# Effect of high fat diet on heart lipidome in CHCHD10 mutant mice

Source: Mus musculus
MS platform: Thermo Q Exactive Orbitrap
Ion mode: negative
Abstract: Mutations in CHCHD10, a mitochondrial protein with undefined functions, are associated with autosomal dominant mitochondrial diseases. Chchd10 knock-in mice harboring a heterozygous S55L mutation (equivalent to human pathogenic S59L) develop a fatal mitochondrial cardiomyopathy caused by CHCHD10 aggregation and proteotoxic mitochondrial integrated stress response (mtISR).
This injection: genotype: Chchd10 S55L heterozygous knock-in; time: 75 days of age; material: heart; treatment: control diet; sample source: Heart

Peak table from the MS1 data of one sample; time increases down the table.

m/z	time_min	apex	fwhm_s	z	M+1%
970.517	14.90	7.8e4	10	-	-
695.466	14.90	6.9e4	7	1	62
1116.492	14.90	6.7e4	14	-	-
991.639	14.90	5.6e4	12	-	-
1122.511	14.90	5.6e4	13	-	-
1044.495	14.90	4.6e4	13	1	38
1066.479	14.92	7.4e4	14	1	61
1012.497	14.92	4.4e4	9	-	-
719.487	14.94	2.5e5	20	1	52
895.535	14.94	9.6e4	10	1	47
808.549	14.94	8.9e4	12	-	-
976.505	14.94	8.2e4	15	-	-
1063.491	14.94	6.8e4	9	1	70
982.523	14.94	4.8e4	14	-	-
893.569	14.96	6.0e4	6	-	-
710.477	14.98	1.1e5	12	1	54
1592.068	14.99	1.2e5	11	1	84
944.563	14.99	1.1e5	12	1	64
863.563	14.99	5.1e4	11	-	-
992.481	14.99	4.5e4	25	-	-
769.503	15.03	4.8e5	12	1	47
892.532	15.03	2.7e5	13	1	38
938.457	15.03	8.0e4	14	-	-
912.454	15.03	7.2e4	13	1	51
814.518	15.03	7.1e4	11	1	66
906.467	15.03	6.4e4	13	-	-
936.437	15.03	5.5e4	11	1	22
1052.441	15.03	5.5e4	12	-	-
837.490	15.03	4.8e4	12	1	53
871.486	15.05	5.3e5	13	1	47
916.466	15.05	2.1e5	14	1	47
868.534	15.05	1.7e5	11	1	55
939.473	15.05	1.6e5	14	1	45
849.505	15.05	1.4e5	14	-	-
1574.021	15.05	1.1e5	8	1	90
991.476	15.05	8.9e4	13	-	-
960.522	15.05	8.4e4	14	1	46
812.485	15.05	8.1e4	12	-	-
1596.003	15.05	6.6e4	8	1	93
1007.460	15.05	6.5e4	16	1	73
931.439	15.05	5.7e4	12	1	94
973.441	15.05	5.4e4	11	-	-
1002.426	15.05	5.4e4	16	1	59
1001.438	15.05	5.1e4	11	-	-
1006.443	15.05	4.6e4	14	-	-
1120.428	15.05	4.4e4	8	-	-
922.483	15.07	4.6e5	13	1	51
526.447	15.07	2.7e5	12	1	51
844.467	15.07	1.9e5	15	1	57
870.469	15.07	1.4e5	14	-	-
516.419	15.07	1.3e5	12	-	-
884.485	15.07	1.3e5	11	1	61
517.423	15.07	7.9e4	13	-	-
764.523	15.07	6.8e4	14	1	55
790.502	15.09	5.6e5	14	1	54
543.438	15.09	3.2e5	11	1	44
984.454	15.09	1.1e5	12	1	64
750.540	15.09	1.1e5	12	-	-
934.439	15.09	6.7e4	16	1	75
900.490	15.09	5.1e4	15	-	-
888.462	15.09	4.6e4	12	-	-
594.435	15.09	4.4e4	9	-	-
990.468	15.11	1.4e5	14	-	-
723.522	15.11	5.9e4	8	1	38
956.462	15.11	4.6e4	14	-	-
848.467	15.13	8.4e4	12	1	35
765.576	15.13	7.4e4	12	1	54
843.477	15.13	6.4e4	12	-	-
1058.458	15.13	4.4e4	14	-	-
795.518	15.15	1.3e5	13	-	-
834.565	15.15	7.5e4	18	1	56
780.480	15.17	1.6e5	12	1	42
1398.811	15.17	9.5e4	8	1	69
871.533	15.17	4.8e4	16	-	-
893.558	15.19	9.8e4	12	-	-
804.480	15.21	2.3e5	12	1	49
796.518	15.21	7.3e4	26	-	-
872.467	15.21	5.5e4	6	1	62
1019.507	15.21	5.2e4	7	-	-
821.471	15.23	9.6e4	9	1	34
901.508	15.23	9.5e4	24	1	54
848.547	15.23	4.7e4	16	1	68
602.482	15.23	4.6e4	8	-	-
900.576	15.25	2.3e5	17	1	61
1568.070	15.25	7.0e4	8	1	103
1046.495	15.25	5.3e4	20	-	-
874.486	15.25	5.3e4	9	-	-
784.514	15.27	5.4e5	16	1	46
1030.523	15.27	1.8e5	17	1	77
797.534	15.27	1.7e5	13	1	45
1518.053	15.27	5.2e4	10	1	135
826.625	15.29	1.3e5	14	-	-
1013.495	15.29	1.1e5	20	-	-
980.526	15.29	1.0e5	20	1	67
952.507	15.29	9.8e4	17	1	89
946.518	15.29	8.0e4	19	1	76
911.536	15.31	4.9e5	17	1	59
818.531	15.31	4.1e5	16	1	48
823.550	15.31	3.2e5	12	-	-
956.518	15.31	3.1e5	17	1	62
886.515	15.31	1.8e5	13	1	50
898.555	15.31	1.5e5	14	-	-
858.566	15.31	1.3e5	12	-	-
1042.480	15.31	1.0e5	5	1	56
971.493	15.31	8.4e4	19	1	61
870.585	15.31	7.0e4	8	1	74
768.544	15.31	6.1e4	15	-	-
1598.088	15.31	5.5e4	9	1	124
744.497	15.31	4.9e4	12	-	-
721.502	15.31	4.3e4	6	-	-
910.520	15.33	3.1e5	15	-	-
878.530	15.33	2.7e5	15	-	-
978.509	15.33	1.4e5	16	-	-
1024.505	15.33	1.3e5	20	1	77
206.642	15.33	1.1e5	14	2	40
967.639	15.33	7.9e4	19	1	65
206.893	15.33	7.4e4	13	-	-
1081.479	15.33	5.4e4	10	1	77
820.512	15.35	3.1e5	13	-	-
828.481	15.35	1.4e5	14	1	51
941.540	15.35	7.7e4	14	1	85
1085.474	15.35	5.1e4	16	-	-
817.536	15.36	5.0e5	16	-	-
766.538	15.36	3.4e5	14	1	57
790.539	15.36	8.0e4	15	1	55
973.500	15.36	7.7e4	12	-	-
969.493	15.36	7.4e4	12	-	-
846.560	15.36	7.2e4	10	-	-
989.491	15.36	5.6e4	8	-	-
974.490	15.38	1.7e5	14	1	57
879.532	15.38	1.2e5	15	-	-
1092.492	15.38	7.4e4	20	-	-
1014.499	15.38	7.3e4	16	-	-
1098.510	15.38	4.9e4	12	-	-
760.492	15.40	3.7e5	14	1	47
927.522	15.40	2.5e5	16	1	90
979.525	15.40	1.7e5	20	-	-
1032.530	15.40	1.2e5	16	1	47
869.534	15.40	1.1e5	12	-	-
1566.964	15.40	8.7e4	110	-	-
948.520	15.40	7.4e4	9	1	37
689.004	15.40	5.5e4	8	-	-
1017.487	15.40	5.5e4	12	-	-
1041.492	15.40	5.2e4	9	-	-
812.547	15.42	2.8e5	12	1	47
1527.064	15.42	1.5e5	9	1	108
944.563	15.42	9.9e4	14	-	-
995.509	15.42	9.1e4	10	1	69
1575.070	15.42	4.5e4	7	-	-
686.477	15.44	2.0e5	14	-	-
1047.511	15.44	8.0e4	20	1	59
875.460	15.44	7.5e4	11	1	72
1597.056	15.44	5.8e4	7	-	-
830.482	15.46	2.3e5	11	1	50
803.461	15.46	9.5e4	12	-	-
944.510	15.46	8.6e4	16	-	-
836.523	15.46	7.5e4	9	-	-
362.875	15.46	5.5e4	13	-	-
909.550	15.48	2.8e5	13	1	45
926.591	15.48	1.0e5	12	1	65
949.467	15.48	5.9e4	7	1	33
829.468	15.48	5.7e4	9	-	-
1015.508	15.48	5.3e4	14	1	49
881.478	15.50	2.0e5	12	1	46
687.480	15.50	9.5e4	12	-	-
898.466	15.50	6.0e4	9	-	-
299.919	15.50	5.6e4	25	-	-
953.540	15.52	2.7e5	11	1	55
831.548	15.52	7.7e4	9	-	-
1166.694	15.52	7.4e4	14	1	46
1068.669	15.52	7.4e4	11	1	68
780.551	15.52	7.0e4	11	-	-
718.482	15.54	4.2e5	12	1	36
792.519	15.54	1.9e5	15	1	42
848.540	15.54	6.0e4	13	-	-
1195.732	15.56	5.0e5	13	1	79
970.528	15.56	7.9e4	12	-	-
1021.527	15.56	7.2e4	9	1	49
871.446	15.56	4.6e4	11	-	-
939.524	15.58	2.9e5	11	1	53
839.505	15.58	1.6e5	9	1	54
838.561	15.58	1.3e5	15	1	44
1263.718	15.58	8.8e4	12	1	121
1165.690	15.58	8.7e4	18	-	-
907.493	15.58	5.0e4	16	-	-
939.994	15.60	7.7e4	14	-	-
1007.509	15.60	7.4e4	12	1	68
1332.703	15.60	4.7e4	8	-	-
847.535	15.60	4.6e4	14	-	-
748.492	15.62	8.8e4	11	1	64
265.147	15.62	5.2e4	30	-	-
812.524	15.64	5.4e5	13	1	49
1247.723	15.64	2.6e5	13	1	76
931.494	15.64	1.2e5	13	1	56
602.482	15.64	1.2e5	13	1	38
1315.712	15.64	7.3e4	13	1	69
832.549	15.64	7.0e4	13	1	49
634.881	15.66	8.4e4	33	1	43
860.582	15.66	8.4e4	12	1	75
776.525	15.68	3.5e5	14	1	35
780.479	15.68	1.9e5	13	-	-
851.516	15.68	8.2e4	14	-	-
880.510	15.68	7.7e4	11	1	46
873.499	15.68	6.5e4	15	-	-
855.466	15.68	6.3e4	12	-	-
808.514	15.70	5.7e5	15	1	47
843.510	15.70	3.2e5	13	1	45
821.529	15.70	2.7e5	14	1	54
898.484	15.70	1.8e5	12	1	66
898.552	15.70	1.6e5	12	1	25
837.494	15.70	1.5e5	14	-	-
860.498	15.70	1.5e5	13	1	44
931.996	15.70	1.3e5	13	-	-
820.467	15.70	8.3e4	11	-	-
825.504	15.70	7.5e4	13	-	-
846.470	15.70	6.3e4	13	-	-
1540.043	15.70	6.2e4	9	-	-
960.453	15.70	6.1e4	9	-	-
910.439	15.70	5.4e4	8	1	56
923.457	15.70	4.7e4	6	-	-
901.473	15.70	4.3e4	9	-	-
838.519	15.72	3.2e5	13	1	40
847.486	15.72	2.3e5	13	1	36
811.499	15.72	1.0e5	13	-	-
950.585	15.72	7.6e4	11	1	53
966.464	15.72	7.2e4	14	-	-
797.471	15.72	6.3e4	12	-	-
784.549	15.72	5.2e4	12	-	-
888.452	15.72	4.8e4	7	-	-
740.524	15.72	4.4e4	8	-	-
248.922	15.73	1.2e5	23	-	-
791.496	15.73	1.1e5	11	-	-
905.481	15.73	1.0e5	11	1	42
914.461	15.73	8.7e4	12	-	-
911.496	15.73	8.3e4	12	1	55
915.469	15.73	8.3e4	9	1	59
781.484	15.73	8.0e4	13	-	-
1517.056	15.73	7.8e4	9	1	109
833.484	15.73	6.9e4	11	-	-
1535.103	15.73	6.1e4	11	-	-
602.892	15.73	5.1e4	23	1	34
859.487	15.73	5.1e4	12	-	-
1561.023	15.73	4.6e4	6	-	-
902.592	15.75	4.0e5	12	1	63
909.511	15.75	2.1e5	15	1	68
1528.084	15.75	1.2e5	11	1	95
892.466	15.75	1.0e5	13	1	44
872.451	15.75	9.3e4	11	1	67
1508.090	15.75	8.1e4	9	1	108
812.488	15.75	5.4e4	7	-	-
766.504	15.75	4.9e4	14	-	-
1541.045	15.75	4.8e4	7	-	-
744.498	15.77	3.3e5	13	-	-
1550.070	15.77	9.1e4	9	1	75
903.493	15.77	8.0e4	8	-	-
688.458	15.77	7.0e4	9	1	29
977.497	15.77	5.9e4	12	-	-
911.535	15.77	5.6e4	8	-	-
970.578	15.77	5.0e4	9	1	79
876.486	15.77	4.8e4	8	-	-
862.423	15.77	4.7e4	9	-	-
1537.043	15.77	4.5e4	5	1	122
858.512	15.79	2.9e5	12	-	-
802.552	15.79	2.1e5	13	1	21
890.554	15.79	1.4e5	12	1	52
926.499	15.79	6.8e4	12	-	-
971.482	15.79	5.9e4	9	-	-
936.525	15.79	5.3e4	8	-	-
874.561	15.79	4.4e4	5	-	-
1221.747	15.81	2.9e5	10	1	61
856.508	15.81	1.3e5	8	-	-
961.549	15.81	1.0e5	9	-	-
795.559	15.81	8.5e4	8	1	52
960.537	15.81	6.9e4	13	-	-
473.282	15.81	6.8e4	21	-	-
777.544	15.81	5.1e4	3	-	-
928.541	15.81	4.6e4	12	-	-
232.931	15.81	4.5e4	15	-	-
1012.550	15.83	1.3e5	8	1	59
778.569	15.83	1.2e5	10	1	54
946.570	15.83	1.0e5	10	-	-
836.536	15.83	8.4e4	14	-	-
821.470	15.83	5.1e4	14	-	-
900.488	15.83	4.5e4	7	-	-
788.520	15.85	4.1e5	13	1	46
788.547	15.85	3.2e5	10	-	-
811.533	15.85	9.7e4	8	-	-
804.481	15.85	9.2e4	13	1	75
1006.533	15.85	7.7e4	7	-	-
820.549	15.85	6.0e4	9	-	-
810.566	15.85	5.5e4	7	-	-
1002.549	15.85	5.3e4	8	-	-
806.537	15.85	4.9e4	9	-	-
1054.523	15.87	1.1e5	7	-	-
1273.740	15.87	8.7e4	7	1	60
952.526	15.87	5.8e4	7	-	-
1579.093	15.89	1.1e5	7	1	88
797.535	15.89	9.3e4	10	-	-
917.575	15.89	6.6e4	12	-	-
925.507	15.89	6.2e4	9	-	-
904.539	15.89	6.0e4	7	-	-
986.535	15.91	5.6e5	22	1	58
869.557	15.91	5.5e5	21	1	37
936.539	15.91	2.3e5	24	1	52
1002.507	15.91	1.4e5	7	1	75
991.639	15.91	1.3e5	10	-	-
1037.496	15.91	1.0e5	8	1	99
970.519	15.91	7.6e4	10	-	-
902.531	15.93	3.1e5	16	-	-
748.524	15.93	1.8e5	12	-	-
964.541	15.93	1.6e5	8	1	47
1559.101	15.93	1.5e5	10	1	74
1049.511	15.93	8.4e4	9	-	-
309.170	15.93	7.0e4	38	-	-
608.246	15.93	4.4e4	10	-	-
847.534	15.95	4.9e5	14	1	56
980.517	15.95	4.2e5	15	-	-
916.571	15.95	1.6e5	7	-	-
1266.984	15.95	1.5e5	151	-	-
796.514	15.95	1.4e5	10	-	-
1000.491	15.95	1.3e5	14	-	-
997.503	15.95	7.7e4	14	-	-
212.520	15.95	7.5e4	10	-	-
995.494	15.95	4.7e4	17	-	-
998.490	15.97	1.6e5	18	-	-
747.566	15.97	1.3e5	14	-	-
212.643	15.99	3.3e5	13	-	-
249.978	15.99	1.7e5	72	-	-
212.894	15.99	1.2e5	13	-	-
235.926	15.99	1.1e5	6	-	-
720.497	15.99	1.0e5	9	1	34
1041.488	15.99	1.0e5	15	-	-
992.643	15.99	1.0e5	9	-	-
760.492	16.01	1.8e5	10	-	-
1048.506	16.01	1.4e5	8	-	-
834.566	16.01	1.2e5	12	-	-
212.768	16.01	7.9e4	15	-	-
935.536	16.02	4.3e5	24	-	-
814.561	16.02	4.3e5	14	-	-
981.523	16.02	2.3e5	17	1	42
733.503	16.02	1.7e5	13	-	-
903.533	16.02	1.6e5	17	-	-
999.494	16.02	1.3e5	15	-	-
747.494	16.02	1.1e5	7	-	-
748.568	16.02	8.3e4	13	-	-
826.525	16.02	4.7e4	13	-	-
277.144	16.02	4.6e4	18	-	-
934.523	16.04	4.2e5	18	-	-
1055.537	16.04	1.7e5	17	1	63
1572.116	16.04	1.1e5	7	-	-
1569.073	16.04	8.9e4	9	-	-
765.517	16.04	4.8e4	14	-	-
908.520	16.06	2.1e5	24	-	-
894.551	16.08	2.7e5	14	1	83
812.524	16.08	2.5e5	20	-	-
1544.068	16.08	2.0e5	10	-	-
799.549	16.10	3.6e5	22	-	-
1002.508	16.10	1.1e5	12	-	-
1571.087	16.10	1.1e5	7	-	-
289.056	16.10	7.5e4	8	-	-
866.547	16.12	2.8e5	15	-	-
1573.119	16.12	8.6e4	10	-	-
1221.745	16.12	8.3e4	13	-	-
893.566	16.14	4.1e5	16	-	-
1545.073	16.14	2.4e5	12	-	-
927.522	16.14	1.4e5	14	-	-
1003.523	16.14	1.2e5	14	-	-
1006.533	16.14	9.3e4	9	-	-
271.046	16.14	5.7e4	18	-	-
890.556	16.14	5.5e4	9	-	-
1045.525	16.16	1.3e5	8	1	51
825.524	16.16	1.1e5	14	-	-
1013.554	16.16	1.0e5	9	-	-
937.543	16.16	8.1e4	14	-	-
822.471	16.16	7.7e4	8	-	-
1179.735	16.16	4.6e4	15	-	-
977.539	16.18	5.1e5	13	1	60
874.483	16.18	1.7e5	9	1	38
823.487	16.18	1.7e5	10	1	32
994.526	16.18	1.3e5	9	-	-
1039.509	16.18	9.2e4	8	1	55
960.536	16.18	8.5e4	15	-	-
1166.990	16.18	8.4e4	29	-	-
242.176	16.18	5.8e4	27	-	-
831.499	16.18	5.8e4	10	-	-
1222.750	16.18	5.6e4	10	-	-
836.483	16.18	5.0e4	8	-	-
797.534	16.20	9.5e4	13	1	40
1576.075	16.20	9.4e4	7	1	115
1021.523	16.20	7.3e4	8	1	55
868.464	16.20	5.5e4	9	-	-
872.539	16.20	4.5e4	7	-	-
953.537	16.22	3.3e5	10	1	58
1206.756	16.22	3.1e5	12	1	37
1012.550	16.22	2.0e5	9	-	-
694.482	16.22	1.6e5	9	-	-
906.488	16.22	1.4e5	9	1	53
970.525	16.22	1.2e5	10	1	49
695.996	16.22	1.1e5	29	-	-
236.105	16.22	9.8e4	41	-	-
